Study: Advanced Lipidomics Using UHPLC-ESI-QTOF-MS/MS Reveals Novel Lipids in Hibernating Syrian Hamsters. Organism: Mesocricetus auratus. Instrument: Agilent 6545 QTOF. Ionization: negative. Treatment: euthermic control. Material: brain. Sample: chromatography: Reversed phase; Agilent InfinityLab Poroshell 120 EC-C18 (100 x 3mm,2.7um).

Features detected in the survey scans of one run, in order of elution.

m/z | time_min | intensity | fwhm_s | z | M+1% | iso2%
434.947 | 0.77 | 1.1e3 | 3 | - | - | -
284.098 | 0.77 | 1.0e3 | 6 | - | - | -
352.945 | 0.77 | 9.6e2 | 3 | - | - | -
198.075 | 0.77 | 8.9e2 | 4 | - | - | -
137.083 | 0.77 | 8.7e2 | 3 | - | - | -
267.963 | 0.77 | 8.1e2 | 5 | - | - | -
186.017 | 0.77 | 8.0e2 | 4 | - | - | -
353.208 | 0.77 | 7.6e2 | 3 | - | - | -
1077.992 | 0.77 | 7.4e2 | 5 | - | - | -
234.020 | 0.77 | 7.4e2 | 3 | - | - | -
107.036 | 0.78 | 5.0e3 | 3 | - | - | -
122.024 | 0.78 | 4.2e3 | 3 | - | - | -
209.104 | 0.78 | 2.8e3 | 3 | - | - | -
131.045 | 0.78 | 2.4e3 | 8 | - | - | -
273.049 | 0.78 | 2.2e3 | 4 | - | - | -
246.038 | 0.78 | 2.1e3 | 3 | - | - | -
277.122 | 0.78 | 1.7e3 | 4 | - | - | -
101.072 | 0.78 | 1.6e3 | 8 | - | - | -
169.986 | 0.78 | 1.4e3 | 8 | - | - | -
232.023 | 0.78 | 1.3e3 | 6 | - | - | -
311.175 | 0.78 | 1.2e3 | 4 | - | - | -
109.040 | 0.78 | 1.1e3 | 7 | - | - | -
281.106 | 0.78 | 8.5e2 | 5 | - | - | -
297.167 | 0.78 | 8.2e2 | 6 | - | - | -
396.126 | 0.79 | 2.3e3 | 6 | 1 | 25 | -
280.982 | 0.79 | 1.9e3 | 5 | - | - | -
166.050 | 0.80 | 4.3e3 | 3 | - | - | -
115.020 | 0.80 | 3.6e3 | 4 | - | - | -
147.045 | 0.80 | 2.7e3 | 4 | - | - | -
212.090 | 0.80 | 2.4e3 | 4 | - | - | -
310.150 | 0.80 | 2.3e3 | 4 | - | - | -
242.176 | 0.80 | 2.2e3 | 3 | - | - | -
228.064 | 0.80 | 2.1e3 | 4 | - | - | -
138.056 | 0.80 | 2.0e3 | 4 | - | - | -
108.045 | 0.80 | 1.8e3 | 3 | - | - | -
132.012 | 0.80 | 1.3e3 | 6 | - | - | -
328.108 | 0.80 | 1.2e3 | 4 | - | - | -
117.036 | 0.80 | 1.0e3 | 3 | - | - | -
287.101 | 0.80 | 9.7e2 | 2 | - | - | -
187.051 | 0.80 | 9.2e2 | 2 | - | - | -
197.118 | 0.80 | 9.1e2 | 6 | - | - | -
357.205 | 0.80 | 8.9e2 | 7 | - | - | -
323.218 | 0.80 | 8.5e2 | 3 | - | - | -
261.049 | 0.80 | 8.5e2 | 4 | - | - | -
273.085 | 0.80 | 8.5e2 | 4 | - | - | -
351.175 | 0.80 | 8.2e2 | 4 | - | - | -
144.045 | 0.81 | 4.8e3 | 4 | - | - | -
171.102 | 0.81 | 4.6e3 | 4 | - | - | -
125.096 | 0.81 | 2.7e3 | 3 | - | - | -
169.086 | 0.81 | 2.4e3 | 4 | - | - | -
201.113 | 0.81 | 2.3e3 | 3 | - | - | -
451.328 | 0.81 | 2.0e3 | 8 | - | - | -
203.082 | 0.81 | 1.9e3 | 4 | - | - | -
159.102 | 0.81 | 1.8e3 | 3 | - | - | -
344.135 | 0.81 | 1.7e3 | 4 | 1 | 33 | -
262.049 | 0.81 | 1.7e3 | 4 | - | - | -
258.075 | 0.81 | 1.5e3 | 5 | - | - | -
205.052 | 0.81 | 1.3e3 | 4 | - | - | -
127.113 | 0.81 | 1.1e3 | 3 | - | - | -
171.981 | 0.81 | 9.6e2 | 3 | - | - | -
302.076 | 0.81 | 9.2e2 | 3 | - | - | -
257.109 | 0.81 | 9.0e2 | 2 | - | - | -
242.100 | 0.81 | 8.9e2 | 4 | - | - | -
385.159 | 0.81 | 8.1e2 | 3 | - | - | -
180.064 | 0.81 | 5.6e3 | 7 | - | - | -
276.067 | 0.81 | 2.8e3 | 2 | - | - | -
330.979 | 0.81 | 2.4e3 | 3 | - | - | -
192.989 | 0.81 | 1.3e3 | 5 | - | - | -
183.102 | 0.81 | 1.1e3 | 5 | - | - | -
246.074 | 0.81 | 1.1e3 | 4 | - | - | -
339.247 | 0.81 | 1.1e3 | 13 | - | - | -
292.058 | 0.81 | 1.1e3 | 3 | - | - | -
226.163 | 0.81 | 1.0e3 | 17 | - | - | -
202.012 | 0.81 | 8.0e2 | 7 | - | - | -
253.083 | 0.82 | 2.7e3 | 4 | 1 | 20 | -
185.118 | 0.82 | 1.4e3 | 5 | - | - | -
105.038 | 0.82 | 1.2e3 | 7 | - | - | -
288.059 | 0.82 | 1.1e3 | 6 | - | - | -
369.228 | 0.82 | 1.0e3 | 5 | - | - | -
209.154 | 0.82 | 9.2e2 | 3 | - | - | -
286.102 | 0.82 | 8.4e2 | 5 | - | - | -
393.227 | 0.82 | 7.7e2 | 6 | - | - | -
173.118 | 0.83 | 3.4e3 | 2 | - | - | -
380.977 | 0.83 | 2.0e3 | 3 | - | - | -
200.129 | 0.83 | 1.2e3 | 3 | - | - | -
130.051 | 0.83 | 9.9e2 | 3 | - | - | -
272.086 | 0.83 | 9.4e2 | 8 | - | - | -
269.032 | 0.83 | 9.0e2 | 4 | - | - | -
207.999 | 0.83 | 8.3e2 | 4 | - | - | -
245.076 | 0.83 | 8.1e2 | 7 | - | - | -
253.145 | 0.83 | 7.9e2 | 6 | - | - | -
207.140 | 0.83 | 7.6e2 | 11 | - | - | -
199.133 | 0.83 | 7.5e2 | 6 | - | - | -
195.049 | 0.84 | 1.4e3 | 8 | - | - | -
158.975 | 0.84 | 9.8e2 | 6 | - | - | -
375.219 | 0.85 | 1.6e3 | 5 | - | - | -
351.218 | 0.85 | 1.4e3 | 5 | 1 | 31 | -
168.042 | 0.85 | 1.4e3 | 14 | - | - | -
251.095 | 0.85 | 1.3e3 | 3 | - | - | -
192.026 | 0.85 | 9.2e2 | 9 | - | - | -
231.061 | 0.85 | 7.5e2 | 5 | - | - | -
219.102 | 0.86 | 3.7e3 | 2 | - | - | -
353.232 | 0.86 | 2.1e3 | 5 | 1 | 29 | -
149.060 | 0.86 | 1.8e3 | 4 | - | - | -
377.232 | 0.86 | 1.2e3 | 6 | 1 | 39 | -
430.973 | 0.86 | 1.2e3 | 2 | - | - | -
376.219 | 0.86 | 9.5e2 | 10 | - | - | -
101.934 | 0.86 | 9.4e2 | 10 | - | - | -
333.079 | 0.86 | 9.3e2 | 5 | - | - | -
193.087 | 0.86 | 8.4e2 | 4 | - | - | -
214.145 | 0.86 | 3.8e3 | 3 | - | - | -
177.092 | 0.86 | 1.8e3 | 2 | - | - | -
487.305 | 0.86 | 1.7e3 | 8 | 1 | 34 | 33
155.069 | 0.86 | 1.0e3 | 2 | - | - | -
233.052 | 0.86 | 8.4e2 | 10 | - | - | -
177.015 | 0.86 | 8.3e2 | 6 | - | - | -
188.001 | 0.86 | 8.0e2 | 3 | - | - | -
168.103 | 0.87 | 2.2e3 | 2 | - | - | -
374.221 | 0.87 | 1.9e3 | 10 | - | - | -
309.171 | 0.87 | 1.2e3 | 5 | - | - | -
111.081 | 0.87 | 9.9e2 | 4 | - | - | -
187.134 | 0.88 | 2.5e3 | 2 | - | - | -
283.068 | 0.88 | 1.2e3 | 2 | - | - | -
207.103 | 0.88 | 9.7e2 | 3 | - | - | -
198.113 | 0.88 | 9.5e2 | 2 | - | - | -
165.978 | 0.89 | 3.0e3 | 3 | 1 | 14 | -
236.105 | 0.89 | 1.4e3 | 3 | - | - | -
221.154 | 0.89 | 1.1e3 | 3 | - | - | -
386.025 | 0.90 | 1.1e3 | 3 | - | - | -
480.968 | 0.90 | 7.6e2 | 2 | - | - | -
213.055 | 0.91 | 4.4e3 | 5 | 1 | 22 | -
165.054 | 0.91 | 2.7e3 | 2 | - | - | -
409.108 | 0.91 | 2.3e3 | 3 | 1 | 28 | -
239.128 | 0.91 | 1.5e3 | 3 | - | - | -
195.139 | 0.91 | 9.8e2 | 2 | - | - | -
514.324 | 0.92 | 1.3e3 | 12 | - | - | -
197.060 | 0.92 | 8.2e2 | 3 | - | - | -
154.062 | 0.93 | 6.2e3 | 20 | - | - | -
152.034 | 0.93 | 1.8e3 | 3 | - | - | -
368.092 | 0.93 | 9.2e2 | 2 | - | - | -
317.081 | 0.93 | 7.9e2 | 2 | - | - | -
143.107 | 0.94 | 1.3e3 | 4 | - | - | -
188.972 | 0.94 | 8.7e2 | 11 | - | - | -
137.034 | 0.94 | 7.6e2 | 3 | - | - | -
213.150 | 0.94 | 7.5e2 | 8 | - | - | -
359.222 | 0.95 | 1.7e3 | 9 | 1 | 36 | -
131.082 | 0.95 | 1.5e3 | 15 | - | - | -
401.240 | 0.95 | 8.4e2 | 16 | - | - | -
247.043 | 0.96 | 1.2e3 | 3 | - | - | -
311.222 | 0.96 | 1.0e3 | 4 | - | - | -
242.176 | 0.96 | 7.6e2 | 6 | - | - | -
267.114 | 0.97 | 1.0e3 | 2 | - | - | -
166.051 | 0.97 | 7.5e2 | 7 | - | - | -
277.181 | 0.98 | 2.8e3 | 3 | 1 | 23 | -
337.236 | 0.98 | 7.9e2 | 13 | - | - | -
265.156 | 0.99 | 2.4e3 | 2 | - | - | -
249.149 | 0.99 | 2.1e3 | 5 | - | - | -
335.222 | 0.99 | 1.5e3 | 8 | 1 | 27 | -
241.180 | 0.99 | 8.5e2 | 5 | - | - | -
313.237 | 0.99 | 8.2e2 | 5 | - | - | -
173.104 | 1.01 | 2.5e3 | 22 | - | - | -
223.133 | 1.01 | 9.5e2 | 4 | - | - | -
223.027 | 1.02 | 1.7e3 | 4 | - | - | -
239.063 | 1.02 | 1.0e3 | 3 | - | - | -
177.091 | 1.03 | 9.9e2 | 4 | - | - | -
145.098 | 1.04 | 1.4e3 | 23 | - | - | -
137.034 | 1.04 | 8.1e2 | 6 | - | - | -
298.931 | 1.06 | 1.2e3 | 26 | - | - | -
193.087 | 1.06 | 1.2e3 | 6 | - | - | -
269.212 | 1.06 | 1.3e3 | 23 | 1 | 30 | -
271.227 | 1.07 | 1.0e3 | 6 | - | - | -
255.107 | 1.10 | 8.6e2 | 27 | - | - | -
160.010 | 1.11 | 8.9e2 | 18 | - | - | -
341.211 | 1.12 | 1.3e3 | 4 | - | - | -
194.082 | 1.13 | 1.1e3 | 4 | - | - | -
120.039 | 1.14 | 1.1e3 | 25 | - | - | -
317.211 | 1.16 | 1.5e3 | 4 | - | - | -
1006.009 | 1.18 | 1.4e3 | 88 | - | - | -
178.973 | 1.18 | 1.1e3 | 32 | - | - | -
161.006 | 1.21 | 3.3e3 | 32 | - | - | -
265.147 | 1.23 | 3.3e3 | 4 | 1 | 13 | -
289.086 | 1.24 | 2.1e3 | 5 | - | - | -
297.152 | 1.25 | 1.1e3 | 7 | - | - | -
159.010 | 1.25 | 7.9e2 | 34 | - | - | -
185.154 | 1.26 | 2.9e3 | 3 | - | - | -
307.191 | 1.26 | 9.9e2 | 2 | - | - | -
243.196 | 1.26 | 7.9e2 | 4 | - | - | -
191.019 | 1.27 | 7.7e2 | 21 | - | - | -
208.098 | 1.28 | 3.4e3 | 3 | 1 | 12 | -
216.928 | 1.28 | 8.1e2 | 24 | - | - | -
462.937 | 1.30 | 7.6e2 | 42 | - | - | -
223.019 | 1.32 | 8.7e2 | 1 | - | - | -
367.212 | 1.33 | 9.9e2 | 3 | - | - | -
297.243 | 1.36 | 3.7e3 | 4 | 1 | 19 | -
295.227 | 1.36 | 2.0e3 | 5 | 1 | 31 | -
309.173 | 1.41 | 1.4e3 | 4 | - | - | -
216.978 | 1.41 | 1.3e3 | 45 | - | - | -
233.154 | 1.41 | 1.8e3 | 3 | - | - | -
317.211 | 1.42 | 1.7e3 | 3 | - | - | -
311.168 | 1.44 | 4.1e3 | 9 | - | - | -
347.259 | 1.44 | 9.5e2 | 8 | - | - | -
124.966 | 1.45 | 1.9e3 | 79 | - | - | -
299.258 | 1.45 | 9.8e2 | 7 | - | - | -
319.227 | 1.47 | 3.1e3 | 3 | 1 | 24 | -
341.212 | 1.48 | 8.5e2 | 4 | - | - | -
250.144 | 1.49 | 2.8e3 | 3 | - | - | -
485.068 | 1.49 | 2.4e3 | 3 | 1 | 41 | 38
353.200 | 1.49 | 9.9e2 | 4 | - | - | -
340.249 | 1.49 | 7.8e2 | 4 | - | - | -
343.227 | 1.51 | 2.2e3 | 4 | 1 | 28 | -
312.172 | 1.51 | 9.8e2 | 9 | - | - | -
403.269 | 1.54 | 1.0e3 | 3 | - | - | -
619.288 | 1.55 | 1.6e3 | 3 | - | - | -
102.965 | 1.56 | 1.9e3 | 67 | - | - | -
249.186 | 1.59 | 7.4e2 | 4 | - | - | -
342.894 | 1.60 | 7.3e2 | 11 | - | - | -
590.249 | 1.63 | 2.2e3 | 4 | 1 | 42 | -
362.290 | 1.63 | 1.0e3 | 4 | - | - | -
688.227 | 1.63 | 9.1e2 | 4 | - | - | -
619.288 | 1.65 | 4.6e3 | 4 | 1 | 37 | 9
434.320 | 1.65 | 7.7e2 | 7 | - | - | -
225.185 | 1.67 | 4.6e3 | 4 | 1 | 22 | -
544.267 | 1.68 | 1.3e3 | 4 | 1 | 25 | -
433.316 | 1.69 | 2.4e3 | 9 | - | - | -
325.184 | 1.70 | 4.0e3 | 13 | - | - | -
555.273 | 1.70 | 3.1e3 | 3 | 1 | 33 | -
364.960 | 1.70 | 1.4e3 | 51 | - | - | -
123.968 | 1.70 | 2.5e3 | 81 | - | - | -
441.202 | 1.70 | 2.4e3 | 3 | 1 | 27 | -
410.238 | 1.71 | 1.1e3 | 4 | 1 | 32 | -
431.301 | 1.72 | 4.7e3 | 5 | 1 | 23 | -
293.178 | 1.72 | 2.2e3 | 3 | 1 | 17 | -
200.954 | 1.72 | 1.1e3 | 54 | - | - | -
384.254 | 1.72 | 7.8e2 | 2 | - | - | -
531.272 | 1.75 | 1.1e3 | 4 | - | - | -
213.186 | 1.76 | 5.9e3 | 3 | 1 | 13 | -
360.254 | 1.77 | 1.6e3 | 3 | 1 | 28 | -
271.227 | 1.77 | 8.3e2 | 9 | - | - | -
485.139 | 1.78 | 8.3e2 | 6 | - | - | -
146.966 | 1.79 | 1.0e3 | 18 | - | - | -
552.331 | 1.79 | 8.9e2 | 6 | - | - | -
239.067 | 1.81 | 8.1e2 | 11 | - | - | -
433.316 | 1.90 | 1.2e3 | 3 | - | - | -
169.972 | 1.90 | 9.0e2 | 15 | - | - | -
282.957 | 1.93 | 2.3e3 | 72 | - | - | -
626.346 | 1.93 | 2.0e3 | 4 | 1 | 32 | -
552.330 | 1.95 | 2.3e3 | 5 | 1 | 29 | -
388.285 | 1.95 | 1.8e3 | 4 | - | - | -
342.264 | 1.97 | 5.9e3 | 4 | 1 | 23 | -
297.243 | 1.97 | 1.7e3 | 13 | - | - | -
431.301 | 1.99 | 3.9e3 | 4 | 1 | 32 | -
251.201 | 1.99 | 3.0e3 | 3 | 1 | 17 | -
602.345 | 2.00 | 2.8e3 | 4 | 1 | 38 | 11
281.228 | 2.00 | 8.7e2 | 4 | - | - | -
239.201 | 2.02 | 2.9e3 | 4 | 1 | 16 | -
571.288 | 2.02 | 2.1e3 | 4 | 1 | 24 | -
433.316 | 2.02 | 1.8e3 | 4 | 1 | 23 | -
688.284 | 2.02 | 9.9e2 | 4 | 1 | 36 | -
570.283 | 2.02 | 9.0e2 | 4 | - | - | -
362.236 | 2.02 | 7.5e2 | 3 | - | - | -
450.262 | 2.03 | 2.5e3 | 4 | 1 | 26 | -
606.281 | 2.03 | 1.9e3 | 4 | 1 | 33 | -
496.268 | 2.05 | 8.7e2 | 5 | - | - | -
522.283 | 2.05 | 2.0e3 | 5 | 1 | 33 | -
641.089 | 2.06 | 1.0e3 | 4 | 1 | 35 | 39
708.348 | 2.07 | 1.2e3 | 4 | 1 | 48 | -
217.003 | 2.08 | 2.9e3 | 94 | - | - | -
582.281 | 2.10 | 1.4e3 | 4 | 1 | 39 | -
312.254 | 2.10 | 9.1e2 | 4 | - | - | -
664.289 | 2.10 | 9.6e2 | 4 | - | - | -
557.288 | 2.11 | 9.1e2 | 3 | - | - | -
225.160 | 2.12 | 5.5e3 | 193 | - | - | -
766.351 | 2.14 | 8.3e2 | 3 | - | - | -
684.348 | 2.15 | 1.9e3 | 4 | 1 | 35 | -
347.258 | 2.15 | 1.5e3 | 4 | 1 | 28 | -
640.301 | 2.15 | 7.7e2 | 3 | - | - | -
644.236 | 2.15 | 2.0e3 | 4 | 1 | 41 | -
748.220 | 2.15 | 1.3e3 | 4 | 1 | 33 | -
483.272 | 2.15 | 1.0e3 | 3 | - | - | -
206.936 | 2.15 | 9.4e2 | 24 | - | - | -
714.278 | 2.15 | 9.3e2 | 4 | - | - | -
509.288 | 2.15 | 8.4e2 | 5 | - | - | -
688.284 | 2.16 | 6.0e3 | 4 | 1 | 35 | 9
368.280 | 2.16 | 3.9e3 | 5 | 1 | 30 | -
770.286 | 2.16 | 2.5e3 | 4 | 1 | 35 | -
622.254 | 2.16 | 2.3e3 | 4 | 1 | 32 | -
632.274 | 2.16 | 1.9e3 | 4 | 1 | 30 | -
726.239 | 2.16 | 1.5e3 | 4 | 1 | 35 | -
1049.562 | 2.16 | 1.3e3 | 3 | 1 | 58 | -
180.940 | 2.16 | 1.3e3 | 40 | - | - | -
1071.543 | 2.16 | 1.1e3 | 3 | 1 | 55 | -
309.203 | 2.16 | 8.8e2 | 4 | - | - | -
628.262 | 2.16 | 8.0e2 | 4 | - | - | -
101.967 | 2.17 | 2.4e3 | 143 | - | - | -
710.265 | 2.17 | 1.3e3 | 4 | 1 | 45 | -
852.289 | 2.17 | 1.1e3 | 4 | - | - | -
546.260 | 2.17 | 9.6e2 | 4 | - | - | -
704.256 | 2.17 | 8.3e2 | 4 | - | - | -
830.224 | 2.17 | 8.0e2 | 4 | 1 | 51 | -
609.256 | 2.17 | 7.8e2 | 5 | - | - | -
597.304 | 2.18 | 1.6e3 | 5 | 1 | 39 | -
537.343 | 2.19 | 7.8e2 | 18 | - | - | -
578.346 | 2.20 | 2.5e3 | 3 | 1 | 29 | -
167.975 | 2.22 | 2.4e3 | 106 | - | - | -
544.265 | 2.22 | 1.7e3 | 4 | - | - | -
388.252 | 2.22 | 8.6e2 | 4 | - | - | -
626.265 | 2.23 | 8.1e2 | 4 | - | - | -
664.283 | 2.24 | 4.3e3 | 4 | 1 | 37 | 11
620.236 | 2.24 | 2.0e3 | 4 | 1 | 25 | -
598.254 | 2.24 | 2.0e3 | 4 | 1 | 26 | -
746.287 | 2.24 | 1.7e3 | 4 | 1 | 41 | -
608.275 | 2.24 | 1.3e3 | 4 | 1 | 31 | -
828.290 | 2.24 | 1.2e3 | 4 | - | - | -
724.222 | 2.24 | 1.1e3 | 4 | 1 | 35 | -
686.265 | 2.24 | 1.0e3 | 4 | 1 | 33 | -
1001.562 | 2.24 | 8.7e2 | 3 | - | - | -
604.263 | 2.24 | 8.1e2 | 3 | - | - | -
690.278 | 2.24 | 7.6e2 | 3 | - | - | -
702.240 | 2.25 | 1.1e3 | 4 | 1 | 39 | -
572.298 | 2.27 | 1.2e3 | 4 | 1 | 37 | -
338.268 | 2.28 | 2.1e3 | 4 | 1 | 27 | -
223.024 | 2.29 | 7.9e2 | 4 | - | - | -
431.301 | 2.29 | 7.5e2 | 7 | - | - | -
142.020 | 2.29 | 7.4e2 | 23 | - | - | -
476.278 | 2.30 | 2.0e3 | 4 | 1 | 35 | -
446.963 | 2.30 | 1.1e3 | 7 | - | - | -
509.288 | 2.31 | 3.3e3 | 4 | 1 | 29 | -
169.984 | 2.32 | 7.4e2 | 18 | - | - | -
143.991 | 2.34 | 1.0e3 | 8 | - | - | -
323.259 | 2.35 | 1.3e3 | 5 | 1 | 30 | -
200.892 | 2.35 | 1.2e3 | 17 | - | - | -
285.181 | 2.36 | 2.7e3 | 190 | - | - | -
335.220 | 2.36 | 2.1e3 | 6 | 1 | 25 | -
423.251 | 2.38 | 2.2e3 | 4 | 1 | 35 | -
358.249 | 2.39 | 7.9e2 | 8 | - | - | -
715.182 | 2.39 | 7.9e2 | 5 | - | - | -
1248.233 | 2.40 | 4.6e3 | 4 | 1 | 47 | 14
435.230 | 2.40 | 4.3e3 | 4 | 1 | 22 | -
412.211 | 2.40 | 3.2e3 | 4 | 1 | 28 | -
363.209 | 2.40 | 3.2e3 | 4 | 1 | 24 | 30
191.180 | 2.40 | 2.6e3 | 3 | - | - | -
447.191 | 2.40 | 2.3e3 | 4 | 1 | 31 | 25
545.210 | 2.40 | 2.1e3 | 5 | 1 | 30 | -
529.195 | 2.40 | 1.6e3 | 4 | 1 | 30 | -
305.215 | 2.40 | 1.4e3 | 11 | 1 | 23 | -
385.191 | 2.40 | 1.4e3 | 4 | 1 | 38 | 35
517.233 | 2.40 | 1.4e3 | 4 | - | - | -
249.186 | 2.40 | 1.0e3 | 3 | - | - | -
434.233 | 2.40 | 1.0e3 | 6 | - | - | -
175.149 | 2.40 | 9.2e2 | 3 | - | - | -
429.209 | 2.40 | 9.1e2 | 4 | 1 | 37 | -
219.138 | 2.40 | 9.1e2 | 3 | - | - | -
813.429 | 2.40 | 8.3e2 | 3 | 1 | 49 | -
737.245 | 2.40 | 8.2e2 | 5 | - | - | -
797.411 | 2.40 | 7.8e2 | 3 | - | - | -
759.457 | 2.40 | 3.7e3 | 3 | 1 | 36 | 11
573.242 | 2.40 | 3.6e3 | 5 | 1 | 37 | -
393.241 | 2.40 | 3.4e3 | 4 | 1 | 29 | 14
553.401 | 2.40 | 2.9e3 | 4 | 1 | 39 | 13
349.214 | 2.40 | 2.7e3 | 4 | 1 | 27 | -
229.196 | 2.40 | 2.1e3 | 3 | - | - | -
636.348 | 2.40 | 1.8e3 | 3 | 1 | 23 | -
841.461 | 2.40 | 1.8e3 | 3 | 1 | 51 | -
411.215 | 2.40 | 1.8e3 | 4 | - | - | -
822.564 | 2.40 | 1.7e3 | 2 | 1 | 59 | -
666.484 | 2.40 | 1.5e3 | 4 | 1 | 46 | -
301.217 | 2.40 | 1.5e3 | 4 | - | - | -
735.523 | 2.40 | 1.3e3 | 4 | 1 | 60 | 26
633.179 | 2.40 | 1.2e3 | 4 | 1 | 34 | -
463.206 | 2.40 | 1.1e3 | 5 | - | - | -
431.218 | 2.40 | 9.7e2 | 4 | 1 | 38 | -
392.245 | 2.40 | 9.1e2 | 4 | - | - | -
923.464 | 2.40 | 9.0e2 | 3 | 1 | 62 | -
551.176 | 2.40 | 8.8e2 | 4 | - | - | -
427.158 | 2.40 | 8.6e2 | 4 | - | - | -
733.524 | 2.40 | 7.9e2 | 4 | 1 | 49 | -
309.222 | 2.40 | 7.6e2 | 3 | - | - | -
655.244 | 2.41 | 1.9e3 | 5 | 1 | 42 | -
611.197 | 2.42 | 8.6e2 | 4 | - | - | -
313.238 | 2.44 | 8.5e2 | 3 | - | - | -
149.979 | 2.45 | 1.1e3 | 23 | - | - | -
330.979 | 2.45 | 7.7e2 | 19 | - | - | -
328.983 | 2.45 | 7.4e2 | 6 | - | - | -
146.966 | 2.47 | 1.4e3 | 7 | - | - | -
526.293 | 2.48 | 1.1e3 | 4 | - | - | -
452.277 | 2.50 | 4.5e3 | 4 | 1 | 23 | -
366.301 | 2.50 | 1.2e3 | 5 | 1 | 31 | -
1006.009 | 2.50 | 1.3e3 | 8 | - | - | -
345.015 | 2.50 | 7.4e2 | 7 | - | - | -
356.280 | 2.51 | 3.3e3 | 5 | 1 | 26 | -
143.991 | 2.51 | 1.1e3 | 7 | - | - | -
401.086 | 2.52 | 1.3e3 | 4 | - | - | -
347.011 | 2.52 | 1.1e3 | 10 | - | - | -
387.025 | 2.52 | 1.1e3 | 9 | - | - | -
182.970 | 2.52 | 9.4e2 | 21 | - | - | -
329.046 | 2.52 | 8.9e2 | 4 | - | - | -
158.974 | 2.52 | 8.6e2 | 5 | - | - | -
223.020 | 2.52 | 8.5e2 | 7 | - | - | -
305.284 | 2.53 | 7.3e2 | 2 | - | - | -
449.266 | 2.54 | 2.0e3 | 4 | 1 | 33 | -
